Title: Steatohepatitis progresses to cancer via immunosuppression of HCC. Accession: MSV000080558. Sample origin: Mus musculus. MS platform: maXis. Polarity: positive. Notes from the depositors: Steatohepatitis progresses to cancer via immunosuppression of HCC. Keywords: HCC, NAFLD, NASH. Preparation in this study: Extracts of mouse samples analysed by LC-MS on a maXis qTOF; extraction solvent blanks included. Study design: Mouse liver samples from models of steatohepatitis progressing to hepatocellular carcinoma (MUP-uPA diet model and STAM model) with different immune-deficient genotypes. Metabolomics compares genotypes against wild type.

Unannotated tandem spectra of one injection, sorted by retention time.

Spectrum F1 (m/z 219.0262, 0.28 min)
strong (over 50%): [202.1138 / 201.0863 / 200.1333 / 200.0473 / 177.0209 / 172.0918 / 159.0132 / 158.0450 / 147.0150]
medium (10 to 50%): [217.1515 / 217.0787 / 203.0964 / 200.0987 / 199.0594 / 193.1231 / 175.0881 / 172.1359 / 161.0432 / 160.1143 / 160.0908 / 151.0499 / 84.0833]

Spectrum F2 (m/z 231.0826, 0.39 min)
strong (over 50%): [231.0824]
medium (10 to 50%): [213.0797 / 212.0628 / 129.1008 / 114.0636 / 113.0388]
weak (up to 10%): [213.0301 / 194.0284 / 186.0744 / 184.0993 / 176.0223 / 173.0284 / 160.9793 / 153.0447 / 152.0454 / 149.0627 / 140.1850 / 130.0830 / 112.0707 / 102.9676 / 95.0823 / 83.0534]

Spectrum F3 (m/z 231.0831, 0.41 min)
strong (over 50%): [231.0809]
medium (10 to 50%): [114.0677 / 86.0971]
weak (up to 10%): [223.0489 / 219.0245 / 213.0422 / 212.9969 / 207.0179 / 196.0903 / 194.0720 / 189.0280 / 188.1270 / 185.0067 / 161.0032 / 140.0011 / 138.0700 / 134.0380 / 132.1046 / 127.0886 / 118.0782 / 95.0517 / 84.0816]

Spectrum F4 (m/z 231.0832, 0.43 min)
strong (over 50%): [231.0842]
medium (10 to 50%): [194.0759 / 186.1139 / 178.0951 / 175.0870 / 172.0001 / 159.0343 / 142.0888 / 141.0644 / 138.0205]
weak (up to 10%): [206.9946 / 197.0393 / 188.0169 / 182.0338 / 160.1021 / 158.0458 / 136.0746 / 132.1007 / 131.0862 / 113.0569 / 108.0462 / 86.0970]

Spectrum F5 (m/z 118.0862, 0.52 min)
strong (over 50%): [118.0883]
weak (up to 10%): [108.9600 / 103.0574 / 102.0581 / 100.0712 / 90.9493]

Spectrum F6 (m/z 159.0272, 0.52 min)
strong (over 50%): [159.0264 / 131.9740 / 113.9633]
medium (10 to 50%): [157.0493 / 141.9602 / 140.9597 / 135.0202 / 125.0717 / 115.9782 / 114.9846 / 114.0524 / 113.0247 / 106.9923 / 102.9703 / 98.9699 / 98.0532 / 97.9751 / 97.0656 / 96.9641 / 86.0956 / 84.9587 / 84.0834]

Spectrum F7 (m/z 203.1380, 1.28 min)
strong (over 50%): [203.1397 / 132.1022]
medium (10 to 50%): [157.1380 / 156.9827 / 156.1271 / 156.1078 / 98.9772]
weak (up to 10%): [198.9885 / 185.1209 / 184.9245 / 178.9753 / 177.9750 / 167.0208 / 160.0399 / 158.0106 / 155.9682 / 142.9509 / 139.0673 / 112.0809 / 111.9828 / 85.0862 / 84.0843]

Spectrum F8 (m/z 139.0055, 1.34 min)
strong (over 50%): [139.0056]
medium (10 to 50%): [116.9880]
weak (up to 10%): [121.0000 / 111.9653 / 98.9636 / 94.0620]

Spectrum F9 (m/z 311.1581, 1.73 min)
strong (over 50%): [311.1557]
medium (10 to 50%): [309.2833 / 309.1818 / 309.1273 / 309.1008 / 291.1277 / 284.1186 / 270.0456 / 260.0414 / 257.0673 / 213.1218 / 210.0535 / 205.0584 / 198.0302 / 186.9673 / 180.1068 / 166.0932 / 150.8883 / 133.0276 / 131.9812 / 130.0476 / 128.1089]

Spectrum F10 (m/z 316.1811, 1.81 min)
strong (over 50%): [114.0632]
medium (10 to 50%): [316.1778 / 314.1328 / 298.0942 / 297.1530 / 245.1568 / 245.0848 / 238.0748 / 236.0723 / 215.1289 / 212.0902 / 187.0822 / 183.0962 / 180.0352 / 173.1275 / 164.0678 / 156.0746 / 119.0470 / 104.0550 / 100.0769 / 94.0525 / 87.0579]

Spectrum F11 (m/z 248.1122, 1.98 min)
strong (over 50%): [248.1141]
medium (10 to 50%): [230.0972 / 225.0993 / 216.0849 / 214.0802 / 201.1057 / 172.0762]
weak (up to 10%): [240.1498 / 232.0966 / 217.0986 / 215.0814 / 211.0917 / 202.0716 / 198.8476 / 189.1040 / 169.0695 / 164.0182 / 158.0948 / 158.0613 / 136.0707 / 132.1028 / 114.0660]

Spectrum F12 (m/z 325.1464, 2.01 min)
strong (over 50%): [325.1481 / 166.0584]
medium (10 to 50%): [323.2155 / 323.1524 / 323.1220 / 318.1822 / 305.1450 / 305.0766 / 295.1552 / 283.1273 / 281.1559 / 279.1469 / 278.1024 / 272.0883 / 218.0768 / 213.1181 / 199.0467 / 193.0978 / 144.0784 / 120.0580 / 100.0796 / 84.0839]

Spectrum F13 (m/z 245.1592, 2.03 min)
strong (over 50%): [245.1617 / 114.0653]
medium (10 to 50%): [228.0664 / 133.0349 / 132.0984]
weak (up to 10%): [238.1118 / 235.0375 / 233.0482 / 231.0865 / 216.0883 / 213.0374 / 205.1424 / 203.1396 / 203.1114 / 202.1079 / 197.0924 / 174.0793 / 170.9603 / 157.1305 / 118.0620 / 87.0990 / 84.0802]

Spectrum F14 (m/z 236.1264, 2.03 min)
strong (over 50%): [236.1244]
medium (10 to 50%): [220.1350 / 219.0631 / 218.0779 / 208.0847 / 200.9897 / 190.1217 / 190.1000 / 164.0674 / 141.0831 / 141.0141 / 119.0724 / 103.0353 / 96.0807 / 87.0707 / 86.1009]
weak (up to 10%): [234.1234 / 149.9855 / 147.0856 / 129.0675 / 126.0452 / 120.0879]

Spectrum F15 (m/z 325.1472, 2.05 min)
strong (over 50%): [325.1432 / 323.1653]
medium (10 to 50%): [323.1256 / 318.6800 / 316.6622 / 309.1572 / 306.1288 / 305.1445 / 260.0931 / 253.9986 / 253.1266 / 251.9967 / 246.0442 / 235.1117 / 177.0585 / 166.0905 / 166.0602 / 159.0771 / 129.1037 / 122.0574 / 120.0800 / 86.0980]

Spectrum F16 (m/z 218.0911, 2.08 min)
strong (over 50%): [218.0920]
medium (10 to 50%): [197.1247 / 133.0530]
weak (up to 10%): [216.0330 / 215.1170 / 203.9691 / 203.0612 / 200.1569 / 200.1141 / 194.1186 / 192.1154 / 185.1310 / 185.1059 / 182.1123 / 181.0825 / 174.1049 / 174.0538 / 149.0814 / 148.0751 / 137.0949 / 132.0817 / 90.0566]

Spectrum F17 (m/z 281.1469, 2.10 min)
strong (over 50%): [281.1486]
medium (10 to 50%): [147.0892 / 86.0966]
weak (up to 10%): [277.7828 / 266.1819 / 262.0707 / 235.1106 / 225.0759 / 220.1316 / 194.0919 / 190.0808 / 189.1547 / 189.0628 / 181.0511 / 177.9414 / 173.0740 / 167.0891 / 155.0623 / 152.0535 / 148.0681 / 129.0997 / 121.0713]

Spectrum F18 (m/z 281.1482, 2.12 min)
strong (over 50%): [281.1477]
medium (10 to 50%): [147.0966]
weak (up to 10%): [257.1221 / 248.1041 / 240.0824 / 239.1396 / 237.1210 / 217.0500 / 202.1266 / 195.0461 / 194.0941 / 191.0757 / 189.1342 / 152.0723 / 149.0127 / 130.0812 / 129.1049 / 124.0418 / 114.0648 / 86.0981 / 85.0631 / 81.0727]

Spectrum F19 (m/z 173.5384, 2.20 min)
strong (over 50%): [171.0348 / 170.0178 / 161.0123 / 148.0398]
medium (10 to 50%): [166.0486 / 162.0640 / 162.0309 / 145.0544 / 137.9632 / 132.1026 / 126.0903 / 113.9624 / 109.0751]
weak (up to 10%): [162.8776 / 161.0448 / 148.0024 / 147.0148 / 146.9604 / 143.0013 / 113.9795 / 109.9645 / 109.1024]

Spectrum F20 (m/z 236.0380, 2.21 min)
strong (over 50%): [162.0544]
medium (10 to 50%): [236.0392 / 234.0382 / 228.1216 / 225.9459 / 221.0257 / 220.0142 / 214.0905 / 208.0044 / 204.0172 / 202.0171 / 174.0209 / 166.0710 / 161.0830 / 159.0491 / 146.0555 / 140.9906 / 120.0785 / 111.1136 / 111.0749 / 110.0694 / 85.0315]

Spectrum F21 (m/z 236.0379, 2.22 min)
strong (over 50%): [236.0346 / 162.0548]
medium (10 to 50%): [233.9825 / 226.0104 / 225.0396 / 220.0242 / 217.0620 / 217.0085 / 215.7715 / 212.0199 / 208.0575 / 207.1041 / 205.0972 / 202.0197 / 198.0245 / 190.0469 / 171.0963 / 163.0724 / 160.0754 / 151.0372 / 141.0770 / 122.0832]

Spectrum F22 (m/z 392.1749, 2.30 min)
strong (over 50%): [312.2140]
medium (10 to 50%): [313.2160 / 253.1432]
weak (up to 10%): [392.1767 / 390.2013 / 390.1743 / 383.1507 / 375.1541 / 333.1138 / 315.1691 / 314.2290 / 294.2019 / 235.1298 / 202.0427 / 201.1229 / 191.1090 / 156.0750 / 155.0818 / 152.0673 / 135.0781 / 133.0926 / 86.0946]

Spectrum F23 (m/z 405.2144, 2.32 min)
strong (over 50%): [405.2130 / 132.0837]
medium (10 to 50%): [84.0826]
weak (up to 10%): [403.2173 / 389.2284 / 353.6897 / 349.1637 / 329.1935 / 290.1668 / 288.1383 / 277.1185 / 275.0984 / 263.1339 / 257.1835 / 245.1290 / 229.1214 / 171.0208 / 135.1180 / 134.0771 / 133.0867 / 86.0973 / 85.0516]

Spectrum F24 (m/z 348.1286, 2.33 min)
strong (over 50%): [348.1303]
medium (10 to 50%): [346.2153 / 346.1640 / 340.1465 / 331.1217 / 330.1213 / 329.1124 / 311.1071 / 302.1289 / 301.1261 / 283.0981 / 275.0834 / 244.1084 / 240.1011 / 239.0886 / 221.0732 / 213.0786 / 211.0841 / 193.0722 / 132.0397 / 114.0660 / 84.0824]

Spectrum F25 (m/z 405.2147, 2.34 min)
strong (over 50%): [405.2170 / 132.0821]
medium (10 to 50%): [403.1734 / 257.1836 / 248.1473 / 84.0816]
weak (up to 10%): [403.1460 / 371.7165 / 371.2182 / 363.0978 / 343.1295 / 339.2142 / 305.0886 / 288.1367 / 285.1037 / 284.1112 / 269.1310 / 208.0896 / 196.9781 / 179.1172 / 177.1596 / 116.0729]

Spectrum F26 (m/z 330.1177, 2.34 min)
strong (over 50%): [330.1182 / 328.1379 / 198.0901 / 189.0543 / 116.0702 / 86.0973]
medium (10 to 50%): [328.1741 / 313.0764 / 308.1591 / 301.0593 / 269.0650 / 265.2532 / 258.1075 / 245.1199 / 244.0952 / 227.1214 / 216.1122 / 213.1569 / 207.1048 / 136.0897 / 132.0406 / 120.0807]

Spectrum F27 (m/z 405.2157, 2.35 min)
strong (over 50%): [405.2170 / 132.0832]
medium (10 to 50%): [403.2083 / 201.1280 / 86.0955 / 84.0827]
weak (up to 10%): [389.2001 / 386.1961 / 371.2181 / 369.1668 / 357.2365 / 316.1324 / 293.0520 / 288.1355 / 258.1907 / 254.1565 / 182.1608 / 152.0724 / 151.0749 / 148.0919 / 139.0833 / 133.9117]

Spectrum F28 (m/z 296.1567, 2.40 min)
strong (over 50%): [238.1887 / 182.1314 / 166.0508 / 162.1069 / 150.0814 / 120.0810]
medium (10 to 50%): [289.1398 / 286.1023 / 280.0939 / 226.0713 / 224.0646 / 221.0721 / 195.1267 / 192.0980 / 192.0390 / 182.0832 / 180.1052 / 178.0670 / 172.1063 / 154.0805 / 116.0710 / 84.0349]

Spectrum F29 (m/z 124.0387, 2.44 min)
strong (over 50%): [124.0393]
weak (up to 10%): [84.9626]

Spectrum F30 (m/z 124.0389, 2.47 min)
strong (over 50%): [124.0402]
medium (10 to 50%): [113.9656]
weak (up to 10%): [108.0318 / 99.9484 / 90.9462]

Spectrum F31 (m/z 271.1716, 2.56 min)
strong (over 50%): [191.0692]
medium (10 to 50%): [271.1725 / 229.1996 / 165.0898 / 155.1158 / 150.0659 / 129.1390 / 112.1128 / 107.0498]
weak (up to 10%): [212.1759 / 209.1058 / 206.1157 / 192.0680 / 189.1284 / 163.0742 / 156.1163 / 149.0581 / 147.0429 / 134.9727 / 121.0640 / 113.0715 / 84.0816]

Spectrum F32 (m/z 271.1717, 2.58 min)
strong (over 50%): [191.0683]
medium (10 to 50%): [271.1714 / 229.1978 / 192.0714 / 189.1308 / 165.0909 / 163.0733 / 155.1171 / 150.0661 / 129.1391 / 112.1118 / 107.0484]
weak (up to 10%): [250.1646 / 212.0792 / 206.1144 / 179.1007 / 166.0945 / 141.0638 / 130.1388 / 108.0531 / 84.0824]

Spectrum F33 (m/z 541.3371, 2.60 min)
strong (over 50%): [541.3396]
medium (10 to 50%): [539.2295 / 538.2224 / 459.2688 / 458.2630 / 206.1175 / 191.0692]
weak (up to 10%): [539.2629 / 507.4884 / 378.2633 / 377.2524 / 310.2086 / 303.1680 / 302.0670 / 294.2126 / 277.1886 / 249.1261 / 248.1249 / 222.1100 / 192.0675 / 163.0757 / 129.1399]

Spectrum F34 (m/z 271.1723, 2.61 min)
strong (over 50%): [191.0683]
medium (10 to 50%): [271.1729 / 229.2008 / 192.0704 / 189.1299 / 165.0881 / 155.1161 / 150.0672 / 107.0487]
weak (up to 10%): [261.1559 / 253.1428 / 250.1600 / 238.0882 / 215.0675 / 206.1208 / 194.0760 / 159.1177 / 151.0755 / 141.0678 / 135.0450 / 129.1358 / 112.1133]

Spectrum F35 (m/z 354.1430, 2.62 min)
strong (over 50%): [150.0547]
medium (10 to 50%): [352.1889 / 352.1607 / 352.1391 / 311.1553 / 310.1557 / 272.1140 / 263.1190 / 254.1879 / 248.0167 / 246.0781 / 222.0558 / 179.0580 / 169.1007 / 165.0960 / 164.0429 / 163.0859 / 152.0697 / 146.0581 / 130.0616 / 127.0397 / 122.0574]

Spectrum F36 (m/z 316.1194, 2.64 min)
strong (over 50%): [234.1463]
medium (10 to 50%): [316.1198 / 314.1950 / 235.1497 / 148.0766 / 143.1041 / 114.0693]
weak (up to 10%): [314.1387 / 314.0863 / 309.1603 / 297.1193 / 296.0871 / 255.0973 / 251.0813 / 247.0597 / 207.1670 / 201.1138 / 160.1037 / 147.0805 / 125.0944 / 110.0716 / 85.0298]

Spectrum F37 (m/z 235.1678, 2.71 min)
strong (over 50%): [235.1673]
medium (10 to 50%): [217.1508 / 217.0926 / 203.0516 / 201.0428 / 199.1436 / 199.0650 / 192.1479 / 192.1095 / 175.1458 / 173.0818 / 156.0713 / 145.1024 / 135.1150 / 134.9451 / 133.0998 / 131.0691 / 130.0845 / 129.1083 / 121.1006 / 93.0693 / 84.0811]

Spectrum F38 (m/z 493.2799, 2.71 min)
strong (over 50%): [493.2794]
medium (10 to 50%): [265.0847]
weak (up to 10%): [491.2120 / 476.2562 / 465.2499 / 464.2520 / 364.1841 / 345.1523 / 267.1227 / 266.0879 / 251.1276 / 251.0675 / 229.2017 / 169.1243 / 155.1165 / 145.0279 / 140.0666 / 120.0816 / 120.0556 / 119.0485 / 98.0991 / 86.1014]

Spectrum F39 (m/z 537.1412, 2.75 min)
strong (over 50%): [389.0883 / 371.0796 / 241.0367 / 223.0255]
medium (10 to 50%): [390.0895 / 311.1796 / 259.0475 / 242.0418 / 205.0157]
weak (up to 10%): [535.3160 / 535.2681 / 534.2459 / 534.2145 / 458.2599 / 372.0845 / 311.1519 / 253.1394 / 251.1224 / 225.0280 / 224.0314 / 191.0686 / 187.0039]

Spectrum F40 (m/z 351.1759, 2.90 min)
strong (over 50%): [248.1378]
medium (10 to 50%): [349.1263 / 306.1584 / 267.1608 / 250.1568 / 243.1436 / 216.1164 / 202.1057 / 143.0937 / 123.1165]
weak (up to 10%): [349.2762 / 349.2353 / 328.1960 / 324.2059 / 295.1166 / 266.1429 / 249.1048 / 228.1799 / 145.0473 / 138.0892 / 130.0857 / 86.0975]

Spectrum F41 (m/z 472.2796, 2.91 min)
strong (over 50%): [472.2785]
medium (10 to 50%): [410.2069 / 369.1883 / 368.1810 / 297.1120 / 276.1625 / 255.1012 / 223.0732 / 206.1165]
weak (up to 10%): [438.2025 / 395.2078 / 385.2137 / 384.0871 / 367.1989 / 359.1316 / 256.1024 / 242.1869 / 207.1170 / 205.1338 / 177.0487 / 137.0623 / 121.0670]

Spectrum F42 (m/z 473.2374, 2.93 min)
strong (over 50%): [473.2377]
medium (10 to 50%): [255.0979]
weak (up to 10%): [471.2685 / 471.2252 / 470.1835 / 452.2498 / 410.2106 / 396.1800 / 396.1507 / 367.1996 / 297.1128 / 277.1920 / 247.0672 / 237.0894 / 223.0754 / 219.0602 / 206.1153 / 195.0753 / 182.0704 / 179.0692 / 177.0516 / 114.1012]

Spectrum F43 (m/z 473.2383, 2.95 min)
strong (over 50%): [473.2374]
medium (10 to 50%): [255.0987 / 219.0654]
weak (up to 10%): [470.2703 / 470.1675 / 466.7076 / 455.2632 / 427.2447 / 420.2157 / 410.2061 / 396.1837 / 368.1832 / 357.1505 / 339.1336 / 294.0901 / 229.1554 / 206.1202 / 159.0861 / 136.0726 / 132.1035 / 122.0607 / 116.0711]

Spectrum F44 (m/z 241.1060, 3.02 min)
strong (over 50%): [241.1082]
medium (10 to 50%): [231.1702 / 164.0675 / 126.0679]
weak (up to 10%): [227.0869 / 224.1818 / 223.1063 / 218.1483 / 212.0752 / 209.0768 / 195.0567 / 194.1567 / 192.0725 / 179.1095 / 171.0944 / 156.0676 / 154.0642 / 131.0465 / 110.0619 / 109.0608 / 105.0137 / 93.0704]

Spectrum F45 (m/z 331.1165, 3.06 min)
strong (over 50%): [149.0598]
medium (10 to 50%): [331.1118 / 329.1489 / 329.1109 / 323.8494 / 322.9048 / 315.1166 / 314.1020 / 311.1584 / 311.0859 / 300.1050 / 299.0852 / 297.1111 / 295.0920 / 219.2072 / 194.1216 / 166.1075 / 133.0641 / 123.0424 / 107.0478 / 86.0979 / 84.0814]

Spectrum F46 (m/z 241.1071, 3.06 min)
strong (over 50%): [241.1037]
medium (10 to 50%): [222.1290 / 218.1516 / 201.0404 / 198.0123 / 195.1390 / 193.0944 / 191.0616 / 181.0824 / 179.1421 / 171.0898 / 164.0692 / 155.9720 / 155.0585 / 140.0399 / 123.0919 / 120.0825 / 110.0425 / 108.9529 / 107.0487 / 86.1010 / 83.0243]

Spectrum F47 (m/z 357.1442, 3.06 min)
strong (over 50%): [357.1445]
medium (10 to 50%): [355.2224 / 355.1465 / 355.0994 / 348.1556 / 340.2223 / 338.0679 / 329.9344 / 303.2057 / 255.1289 / 245.0684 / 243.1079 / 240.1199 / 235.1192 / 232.1058 / 211.1095 / 195.0396 / 164.0776 / 148.1168 / 137.0982 / 121.0642 / 96.0486]

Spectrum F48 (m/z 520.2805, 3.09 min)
strong (over 50%): [520.2805]
medium (10 to 50%): [425.2399 / 206.1170]
weak (up to 10%): [518.6879 / 518.2595 / 518.2023 / 517.1746 / 513.2544 / 508.0026 / 507.4972 / 507.4536 / 501.1785 / 477.2127 / 420.1353 / 406.1654 / 277.1931 / 254.0729 / 221.1339 / 220.1384 / 157.0680 / 155.1138 / 112.1090]

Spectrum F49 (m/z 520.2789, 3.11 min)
strong (over 50%): [520.2794]
medium (10 to 50%): [426.2445 / 425.2512 / 399.1086 / 206.1145 / 149.0588 / 116.0700]
weak (up to 10%): [518.2520 / 518.1893 / 453.1691 / 426.1245 / 377.1649 / 361.1503 / 312.1304 / 277.0829 / 217.0388 / 173.1050 / 156.0871 / 151.0915 / 129.1029 / 129.0670 / 84.0842]

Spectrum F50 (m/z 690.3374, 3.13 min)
strong (over 50%): [690.3365 / 213.1203]
medium (10 to 50%): [688.3820 / 688.3130 / 672.3215 / 669.2741 / 608.1076 / 606.3036 / 560.0275 / 540.2386 / 504.2094 / 478.2271 / 477.1882 / 468.2066 / 406.2082 / 347.1264 / 329.1104 / 323.0574 / 282.1078 / 204.0885 / 176.0809 / 157.0546]

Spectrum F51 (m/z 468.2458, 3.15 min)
strong (over 50%): [468.2503]
medium (10 to 50%): [466.2688 / 466.1943 / 449.1797 / 327.1348 / 322.2137 / 292.2038 / 234.1093 / 204.1014 / 178.0540 / 177.0521 / 147.0439 / 145.0264]
weak (up to 10%): [466.6893 / 459.5549 / 299.1405 / 217.1478 / 200.1390 / 181.1341 / 181.0716 / 113.0722 / 104.0513]

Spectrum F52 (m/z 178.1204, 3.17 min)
strong (over 50%): [178.1206]
medium (10 to 50%): [167.0816 / 156.9732 / 136.9474 / 134.0604 / 131.0709 / 119.0541 / 119.0192]
weak (up to 10%): [172.9507 / 156.1007 / 152.1060 / 147.0434 / 110.0556 / 84.0802]

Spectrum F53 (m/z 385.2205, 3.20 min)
strong (over 50%): [385.2163]
medium (10 to 50%): [383.2006 / 383.1411 / 366.2079 / 365.2243 / 349.1954 / 344.4069 / 319.1862 / 204.1371 / 86.0955]
weak (up to 10%): [364.0822 / 354.6543 / 336.1198 / 327.1586 / 307.6803 / 299.0887 / 293.6901 / 285.1747 / 114.9182 / 107.0876 / 99.0813 / 93.0716]

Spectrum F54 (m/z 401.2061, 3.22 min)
strong (over 50%): [401.2075]
medium (10 to 50%): [399.2744 / 399.1608 / 270.1956 / 253.1480 / 237.1616 / 236.1304 / 220.1353 / 165.0571 / 123.0404 / 121.0637]
weak (up to 10%): [399.2205 / 380.0686 / 373.1459 / 339.6507 / 308.1261 / 289.1768 / 272.1568 / 245.1358 / 221.1320 / 213.1232 / 116.0754]

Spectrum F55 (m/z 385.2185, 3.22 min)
strong (over 50%): [385.2203]
medium (10 to 50%): [383.1948 / 383.1289 / 383.0869 / 377.0329 / 368.1886 / 365.1921 / 357.1994 / 325.1337 / 323.0908 / 299.0507 / 284.1263 / 271.7238 / 271.1381 / 241.1437 / 201.0642 / 199.1402 / 177.1721 / 172.1113 / 123.0720 / 116.0688 / 114.0671]

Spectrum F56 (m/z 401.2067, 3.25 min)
strong (over 50%): [401.2096 / 253.1538 / 237.1555]
medium (10 to 50%): [399.2881 / 399.2573 / 364.1832 / 353.1513 / 346.1667 / 336.0417 / 315.1289 / 315.0679 / 293.0772 / 281.1919 / 253.0533 / 236.1245 / 233.1496 / 207.1096 / 203.0815 / 192.0710 / 175.1002 / 130.0684 / 84.0816]

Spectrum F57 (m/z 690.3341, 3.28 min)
strong (over 50%): [690.3323 / 213.1234]
medium (10 to 50%): [673.3429 / 672.3363 / 636.3021 / 327.2055 / 248.0931 / 214.1289]
weak (up to 10%): [688.3614 / 687.2457 / 649.2417 / 637.3050 / 611.2652 / 593.8167 / 478.1984 / 424.1889 / 413.2543 / 412.1545 / 383.1674 / 337.1419 / 329.1060 / 301.1268]

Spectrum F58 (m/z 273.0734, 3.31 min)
strong (over 50%): [273.0764]
medium (10 to 50%): [257.1255 / 257.1028 / 255.8395 / 250.0967 / 249.0581 / 233.1030 / 232.0944 / 227.1457 / 226.1478 / 221.1266 / 217.0356 / 204.0278 / 197.0550 / 193.0799 / 189.1203 / 182.1537 / 179.0370 / 153.0704 / 136.0420 / 120.0772 / 107.0129]

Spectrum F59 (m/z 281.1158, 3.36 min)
strong (over 50%): [281.1164]
medium (10 to 50%): [161.0581 / 133.0643 / 107.0480]
weak (up to 10%): [279.1670 / 279.1133 / 278.0753 / 265.1522 / 263.0933 / 248.0943 / 220.0611 / 219.0804 / 202.0717 / 187.0733 / 165.0554 / 150.0905 / 146.0619 / 144.0598 / 141.0008 / 133.1035 / 106.0666 / 86.0944]

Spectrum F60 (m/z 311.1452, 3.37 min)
strong (over 50%): [311.1454]
medium (10 to 50%): [309.1320 / 309.0951 / 286.0853 / 281.1090 / 276.7931 / 263.0746 / 250.1137 / 245.0698 / 197.0333 / 126.0965 / 123.1181 / 107.0519]
weak (up to 10%): [291.1892 / 267.0678 / 254.0854 / 185.0865 / 175.0839 / 161.0904 / 132.0772 / 107.0822 / 84.0820]
